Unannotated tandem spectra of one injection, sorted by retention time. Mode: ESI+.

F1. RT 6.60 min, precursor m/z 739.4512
124.9159,20;194.9813,63;198.9544,587;216.9662,84;287.1829,74;423.1863,28;475.2348,78;476.2428,29;497.2181,68;551.5024,44;565.5211,45;721.4470,29;737.4313,24;737.4934,22;739.4513,999

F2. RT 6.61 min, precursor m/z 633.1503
167.0324,21;184.8670,20;223.0449,23;225.0418,30;286.9915,24;299.0520,33;301.0535,21;302.0554,21;345.0742,23;355.0576,34;356.0662,37;357.0611,72;360.0205,19;630.5075,21;633.1509,999

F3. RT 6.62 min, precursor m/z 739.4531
176.9725,44;194.9809,117;198.9555,643;199.9619,28;216.9686,73;287.1806,34;299.2505,27;401.1934,24;467.3057,22;475.2453,55;497.2236,70;551.5040,47;565.5173,51;599.4954,20;644.0125,46;737.4296,23;739.4518,999

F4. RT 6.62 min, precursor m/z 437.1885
183.1266,61;229.1382,135;303.1056,53;326.1942,77;437.1880,999

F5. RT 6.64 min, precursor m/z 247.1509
83.0279,67;98.0282,74;103.0232,44;107.0292,119;120.0531,100;124.0595,999;125.0623,27;137.0471,36;148.0624,260;154.0499,135;165.0906,113

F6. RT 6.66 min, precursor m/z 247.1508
70.0302,26;98.0295,48;103.0231,27;107.0317,40;120.0532,123;121.0555,20;124.0597,999;125.0609,76;148.0621,228;150.0451,19;154.0507,86;165.0892,50;189.0927,37

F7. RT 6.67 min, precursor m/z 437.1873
70.0299,68;183.1275,84;184.8679,59;211.1243,49;229.1365,145;326.1977,125;355.3119,58;435.1884,47;435.2286,67;435.2939,48;437.1882,999

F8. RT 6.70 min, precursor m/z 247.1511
70.0293,23;91.0198,23;107.0313,64;120.0529,116;124.0598,999;125.0622,37;148.0627,265;149.0644,30;154.0519,105;165.0906,67;172.0949,24

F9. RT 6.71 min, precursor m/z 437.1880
183.1266,46;229.1378,159;299.2564,45;326.1972,80;435.1914,61;437.1882,999

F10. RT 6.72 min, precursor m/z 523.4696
67.0189,96;71.0505,171;81.0382,187;83.0528,98;85.0692,282;95.0545,452;97.0690,91;109.0722,263;111.0890,84;119.0577,81;123.0894,233;125.1051,108;137.1063,236;151.1252,132;159.0926,70;208.1973,61;225.2030,90;523.4703,999

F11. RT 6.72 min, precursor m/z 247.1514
70.0296,29;83.0285,45;107.0295,70;120.0538,125;124.0599,999;125.0627,81;148.0631,291;154.0503,74;165.0903,86;217.1181,25

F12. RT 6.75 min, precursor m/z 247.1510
83.0273,21;107.0308,87;120.0526,108;124.0592,999;125.0620,88;148.0614,205;149.0648,49;154.0492,52;165.0907,89;189.0911,51

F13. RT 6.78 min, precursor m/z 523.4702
67.0195,54;81.0364,130;83.0514,62;85.0696,46;95.0543,260;96.0575,51;97.0698,133;109.0709,173;111.0872,126;123.0893,107;137.1071,68;151.1238,126;207.1956,71;481.2762,105;523.4672,999

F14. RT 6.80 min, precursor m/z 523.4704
71.0488,57;81.0372,160;85.0687,138;95.0547,479;97.0699,126;99.0490,73;109.0715,431;110.0755,53;123.0896,184;124.0985,48;125.1057,67;137.1044,75;138.1102,59;151.1242,109;207.1919,116;225.1991,78;481.2820,284;523.4673,999

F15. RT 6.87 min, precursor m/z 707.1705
95.0542,17;109.0723,30;123.0866,14;138.1105,14;194.9816,220;195.9847,17;223.0495,16;224.0440,18;225.0446,14;227.0188,16;268.9884,13;284.9940,39;287.0026,17;299.0487,43;300.0515,19;301.0463,23;311.2804,18;355.0616,41;356.0609,28;357.0573,57;359.0200,31;359.0601,24;361.0161,18;372.1016,13;509.4590,23;510.4516,27;523.4736,83;537.4864,138;538.4949,60;703.4589,15;704.4596,28;705.3582,14;705.4678,15;705.5198,17;707.1708,999

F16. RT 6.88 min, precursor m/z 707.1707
109.0718,15;111.0871,12;194.9813,115;195.9860,13;223.0443,26;224.0446,16;225.0250,27;281.0379,14;284.9971,31;286.0008,17;286.9956,29;299.0536,45;299.2440,14;300.0470,21;301.0449,28;355.0631,50;356.0590,28;357.0591,55;358.0591,25;359.0182,18;360.0186,25;361.0109,22;371.0928,14;430.0795,12;431.0772,20;437.1859,13;509.4583,14;510.4584,18;511.4684,15;523.4685,55;537.4857,114;538.4857,37;703.4097,12;703.4562,15;704.4518,19;707.1697,999

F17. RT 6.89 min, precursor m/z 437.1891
183.1294,80;184.8653,56;202.0885,48;211.1281,127;229.1355,144;267.1077,61;303.1026,60;326.1966,83;435.1927,46;437.1879,999

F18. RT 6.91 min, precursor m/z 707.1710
73.0128,9;83.0515,11;109.0716,12;150.0239,9;151.1246,11;167.0348,9;194.9828,101;223.0461,22;224.0479,10;225.0382,12;283.0338,10;284.9998,14;286.9980,15;299.0500,28;299.2523,13;300.0522,18;301.0470,18;355.0609,48;356.0622,35;357.0598,51;358.0623,14;359.0210,17;360.0232,17;361.0191,20;369.2577,9;371.0906,11;373.0880,10;431.0788,10;509.4591,10;510.4571,17;523.4702,22;537.4835,75;538.4879,38;703.4542,9;704.4608,13;707.1703,999

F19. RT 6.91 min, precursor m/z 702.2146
73.0128,61;149.0206,129;162.0532,82;167.0329,58;194.9831,870;223.0461,373;224.0505,163;225.0263,257;226.0282,60;266.9838,127;267.9869,64;281.0385,125;284.9964,437;285.9958,88;297.0747,80;299.0507,557;300.0478,156;301.0483,69;303.0081,128;311.2840,66;341.0089,158;342.0113,72;355.0598,999;356.0627,371;357.0561,248;359.0200,453;360.0193,110;361.0225,107;371.0903,312;372.0916,91;373.0946,66;429.0839,230;431.0796,77;445.1153,68;509.4528,224;510.4601,57

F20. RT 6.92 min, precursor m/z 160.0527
115.0261,281;117.0273,129;121.0293,45;130.0386,999;131.0438,84;132.0539,259;142.0394,195;143.0474,241;158.0355,59;160.0533,380

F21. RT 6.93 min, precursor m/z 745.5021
176.9707,37;194.9841,999;195.9855,36;196.9889,19;284.8033,18;475.2507,20;551.4992,181;552.5073,88;553.5050,31;573.4849,63;574.4797,20;575.4747,25;577.5114,18;622.0256,23;685.4264,24;742.4501,19;742.5033,28;743.4663,23;745.4991,127

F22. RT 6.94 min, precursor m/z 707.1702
109.0718,14;111.0868,11;167.0330,15;194.9830,95;195.9835,11;223.0467,24;224.0440,9;225.0274,21;281.0385,9;284.9940,27;285.9966,18;286.9967,11;297.0685,9;299.0504,28;300.0501,23;301.0472,27;341.0110,10;355.0596,48;356.0640,51;357.0583,48;358.0606,25;359.0287,14;360.0245,13;361.0191,30;372.0967,13;373.0922,24;430.0834,14;431.0838,15;509.4575,16;510.4582,13;523.4694,22;537.4865,75;538.4881,29;703.4514,10;704.4484,12;707.1704,999

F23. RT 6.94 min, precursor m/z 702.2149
73.0129,51;137.1070,56;149.0225,61;162.0521,107;167.0323,68;194.9838,970;223.0460,382;224.0478,109;225.0299,142;266.9844,82;281.0365,108;284.9961,292;285.9972,99;286.9937,51;298.0697,49;299.0493,454;300.0487,146;301.0463,55;303.0093,75;341.0083,94;355.0608,999;356.0580,243;357.0620,147;359.0195,375;360.0168,120;361.0232,77;371.0941,177;372.0896,61;373.0763,45;429.0823,157;430.0844,95;445.1121,62;509.4567,199;510.4653,87;523.4512,46;579.5412,45

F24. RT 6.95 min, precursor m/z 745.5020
176.9734,48;194.9832,999;195.9834,32;475.2318,19;551.5044,116;552.5038,91;573.4885,36;575.4652,22;577.5070,22;591.5001,19;742.4595,31;745.5020,188

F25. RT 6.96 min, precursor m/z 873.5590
194.9818,13;198.9541,15;369.2623,8;571.3083,6;703.4564,8;739.4470,21;740.4635,9;873.5587,999

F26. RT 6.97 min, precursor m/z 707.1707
95.0551,63;109.0726,84;111.0877,36;123.0894,48;137.1069,89;176.9693,53;194.9830,469;285.9945,34;299.2437,53;300.0516,36;355.0605,45;356.0630,75;357.0546,68;358.0576,41;373.0905,37;431.0812,42;509.4550,80;510.4536,118;523.4683,153;537.4829,565;538.4880,139;539.4865,49;703.4526,63;704.4532,84;707.1713,999

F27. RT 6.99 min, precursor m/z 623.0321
125.9641,38;269.9224,43;289.9313,76;290.9166,38;291.9274,45;329.9455,40;331.9433,132;333.9403,38;351.9521,87;353.9463,43;373.9564,48;393.9634,208;395.9577,47;413.9709,135;415.9658,133;455.9829,199;457.9785,56;475.9908,236;477.9851,373;478.9846,42;540.0039,999;541.0057,91;558.0155,321;623.0317,865

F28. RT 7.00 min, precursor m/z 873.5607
184.8692,11;194.9843,35;198.9577,12;274.9541,10;299.2478,15;323.0840,10;369.2608,15;573.2209,13;703.4655,13;739.4540,35;740.4507,19;873.5602,999

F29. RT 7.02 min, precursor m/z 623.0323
125.9650,42;269.9234,41;287.9337,42;289.9297,69;291.9275,48;329.9468,38;331.9439,123;333.9387,43;351.9503,106;373.9553,43;393.9626,203;395.9602,44;413.9709,122;415.9651,133;455.9839,172;457.9761,60;475.9894,211;477.9855,345;540.0037,999;541.0056,105;558.0161,336;623.0316,860

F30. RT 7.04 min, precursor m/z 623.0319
125.9654,43;269.9233,40;289.9306,78;291.9255,48;329.9477,40;331.9438,116;333.9384,39;351.9519,80;352.9373,45;353.9474,53;373.9563,46;393.9618,219;395.9597,45;413.9704,137;415.9673,124;455.9830,227;457.9776,61;475.9893,225;477.9853,396;540.0032,999;541.0059,94;558.0143,332;559.0129,40;623.0316,970

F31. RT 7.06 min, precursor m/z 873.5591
194.9820,72;198.9568,22;299.2495,21;509.4582,22;551.3344,22;703.4464,17;739.4586,65;873.5606,999

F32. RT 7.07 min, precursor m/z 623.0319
125.9643,44;269.9232,42;287.9347,47;289.9301,62;290.9162,44;291.9269,40;311.9364,41;329.9488,40;331.9432,140;333.9396,50;351.9527,92;353.9458,47;393.9635,254;395.9594,51;413.9703,148;415.9656,146;455.9825,225;457.9788,66;475.9897,244;477.9856,403;540.0038,999;541.0061,97;558.0153,338;623.0320,993

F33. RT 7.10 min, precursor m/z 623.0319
125.9649,42;269.9227,44;287.9351,48;289.9308,77;290.9128,44;291.9256,41;309.9404,37;331.9442,113;333.9374,44;351.9511,89;353.9449,48;393.9640,245;395.9593,49;413.9715,148;415.9650,136;455.9834,220;457.9779,71;475.9894,218;477.9847,355;540.0042,999;541.0087,102;558.0146,322;623.0324,866

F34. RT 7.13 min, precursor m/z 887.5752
194.9827,103;523.4705,21;524.4665,6;717.4716,55;718.4734,21;725.4365,6;725.5358,5;739.4545,15;740.4653,20;887.5739,999

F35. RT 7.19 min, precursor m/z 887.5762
97.0698,7;194.9828,131;369.2492,7;437.1913,8;523.4700,49;545.4488,7;717.4670,54;718.4775,26;719.4721,7;725.4434,8;739.4521,19;887.5753,999

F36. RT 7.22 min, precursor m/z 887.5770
194.9822,294;195.9880,17;523.4700,58;524.4720,32;717.4669,163;718.4669,44;719.4678,17;725.4481,32;739.4467,39;887.5743,999

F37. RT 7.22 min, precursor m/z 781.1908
149.0213,13;167.0351,19;223.0478,44;225.0332,41;239.0819,16;266.9891,20;282.0393,27;284.9986,37;285.9987,33;286.9980,19;298.0689,15;299.0575,36;300.0442,14;301.0456,23;341.0190,18;355.0607,95;356.0605,80;357.0588,93;358.0553,24;359.0182,54;360.0240,17;361.0240,26;371.0907,55;372.0973,27;373.0895,24;374.0891,13;429.0790,25;430.0832,17;431.0856,27;437.1889,14;523.4702,29;524.4695,21;551.3277,13;607.3869,15;725.4490,14;781.1898,999

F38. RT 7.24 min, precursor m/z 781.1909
73.0130,17;122.0673,15;167.0325,18;190.8819,13;223.0467,69;224.0461,22;225.0306,27;239.0780,16;267.9855,13;281.0406,20;284.9925,25;285.9982,32;286.9930,21;299.0500,83;300.0501,36;301.0458,29;341.0102,13;342.0051,14;355.0608,106;356.0615,85;357.0602,107;358.0581,27;359.0196,57;360.0174,33;361.0182,54;371.0915,38;372.0929,29;373.0902,52;429.0817,18;430.0873,24;431.0828,24;432.0834,17;523.4656,23;593.5522,12;725.4240,13;781.1913,999

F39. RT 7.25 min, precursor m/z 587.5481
123.0141,27;237.0925,31;393.9706,24;437.1902,53;438.1949,23;558.0129,80;584.2815,26;584.3157,24;584.8271,23;585.4683,85;586.0328,26;587.5481,999

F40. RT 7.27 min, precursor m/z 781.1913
91.0267,11;149.0217,13;167.0341,19;223.0494,42;224.0449,20;225.0260,25;266.9852,12;282.0397,10;284.9969,34;285.9968,47;286.9953,22;299.0497,77;300.0528,34;301.0488,40;341.0062,12;342.9962,17;355.0612,113;356.0597,84;357.0580,75;358.0573,43;359.0177,53;359.0621,10;360.0207,36;361.0213,45;371.0983,13;372.0943,26;373.0883,42;374.0871,14;375.0745,10;417.0291,15;429.0877,10;430.0838,23;431.0808,39;523.4704,19;725.4324,23;781.1906,999

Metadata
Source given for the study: Skin microbe isolates
Instrument: impact HD
Sample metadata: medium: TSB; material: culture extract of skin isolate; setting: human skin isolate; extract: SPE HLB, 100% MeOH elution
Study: Human Skin Microbiome Isolates
